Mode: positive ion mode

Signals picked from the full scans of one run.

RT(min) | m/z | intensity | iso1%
4.94 | 287.881 | 1.9e5 | -
4.94 | 227.200 | 1.7e5 | -
4.99 | 200.972 | 9.9e5 | 22
4.99 | 228.007 | 5.6e5 | -
4.99 | 172.977 | 5.1e5 | -
4.99 | 191.055 | 3.8e5 | -
4.99 | 204.008 | 2.9e5 | -
4.99 | 228.991 | 2.8e5 | -
4.99 | 272.258 | 2.3e5 | -
4.99 | 145.369 | 2.3e5 | -
4.99 | 297.279 | 2.3e5 | -
5.04 | 277.965 | 1.3e6 | -
5.04 | 145.367 | 1.3e6 | -
5.04 | 167.013 | 9.3e5 | -
5.04 | 332.978 | 8.1e5 | -
5.04 | 401.017 | 8.0e5 | -
5.04 | 395.030 | 6.8e5 | -
5.04 | 301.092 | 6.4e5 | -
5.04 | 235.980 | 5.5e5 | -
5.04 | 183.988 | 4.3e5 | -
5.04 | 238.935 | 4.0e5 | -
5.04 | 241.216 | 3.4e5 | -
5.04 | 218.011 | 2.7e5 | -
5.04 | 205.070 | 2.2e5 | -
5.10 | 438.218 | 1.0e6 | -
5.10 | 318.118 | 9.6e5 | -
5.10 | 213.018 | 6.8e5 | -
5.10 | 232.962 | 4.8e5 | -
5.10 | 385.044 | 3.4e5 | -
5.10 | 231.990 | 2.1e5 | -
5.15 | 182.985 | 9.4e5 | -
5.15 | 400.009 | 5.4e5 | -
5.15 | 301.888 | 4.2e5 | -
5.15 | 186.058 | 2.9e5 | -
5.15 | 320.936 | 2.5e5 | -
5.15 | 192.032 | 2.2e5 | -
5.15 | 249.970 | 2.2e5 | -
5.15 | 200.164 | 1.9e5 | -
5.20 | 391.284 | 1.2e6 | -
5.20 | 186.954 | 9.5e5 | -
5.20 | 200.991 | 8.1e5 | -
5.20 | 314.916 | 5.7e5 | -
5.20 | 228.991 | 4.2e5 | -
5.20 | 332.886 | 4.0e5 | -
5.20 | 267.247 | 3.5e5 | -
5.20 | 308.887 | 3.3e5 | -
5.20 | 195.086 | 2.8e5 | -
5.20 | 171.993 | 2.3e5 | -
5.20 | 200.995 | 2.0e5 | -
5.20 | 180.087 | 1.7e5 | -
5.25 | 433.331 | 7.4e5 | 39
5.25 | 197.993 | 7.0e5 | -
5.25 | 202.951 | 4.9e5 | -
5.25 | 241.884 | 3.5e5 | -
5.25 | 195.123 | 3.5e5 | -
5.25 | 181.988 | 3.3e5 | -
5.25 | 366.897 | 2.3e5 | -
5.25 | 235.960 | 1.7e5 | -
5.31 | 145.366 | 1.2e6 | -
5.31 | 225.987 | 8.9e5 | -
5.31 | 145.366 | 6.9e5 | -
5.31 | 228.007 | 6.4e5 | -
5.31 | 279.988 | 5.9e5 | -
5.31 | 232.980 | 3.7e5 | -
5.31 | 118.469 | 3.1e5 | -
5.31 | 224.988 | 2.6e5 | -
5.31 | 392.815 | 2.6e5 | -
5.31 | 271.964 | 2.6e5 | -
5.31 | 221.994 | 1.4e5 | -
5.36 | 207.984 | 4.1e5 | -
5.36 | 158.003 | 4.0e5 | -
5.36 | 466.249 | 3.3e5 | -
5.36 | 171.992 | 2.9e5 | -
5.36 | 242.982 | 2.8e5 | -
5.36 | 180.990 | 2.7e5 | -
5.36 | 341.934 | 2.5e5 | -
5.36 | 245.993 | 2.0e5 | -
5.36 | 269.068 | 1.9e5 | -
5.36 | 303.003 | 1.9e5 | -
5.41 | 145.367 | 1.2e6 | -
5.41 | 113.992 | 1.1e6 | -
5.41 | 169.977 | 1.1e6 | -
5.41 | 230.982 | 8.7e5 | -
5.41 | 291.951 | 8.2e5 | -
5.41 | 118.470 | 3.7e5 | -
5.41 | 255.232 | 3.6e5 | -
5.41 | 238.928 | 3.2e5 | -
5.41 | 272.258 | 2.9e5 | -
5.41 | 304.884 | 1.9e5 | -
5.41 | 149.119 | 1.3e5 | -
5.46 | 279.159 | 8.9e5 | -
5.46 | 397.191 | 7.7e5 | -
5.46 | 201.976 | 5.7e5 | -
5.46 | 207.985 | 5.4e5 | -
5.46 | 239.225 | 4.9e5 | -
5.46 | 186.981 | 4.6e5 | -
5.46 | 237.938 | 4.5e5 | -
5.46 | 283.263 | 4.3e5 | -
5.46 | 210.061 | 3.4e5 | -
5.46 | 171.993 | 2.8e5 | -
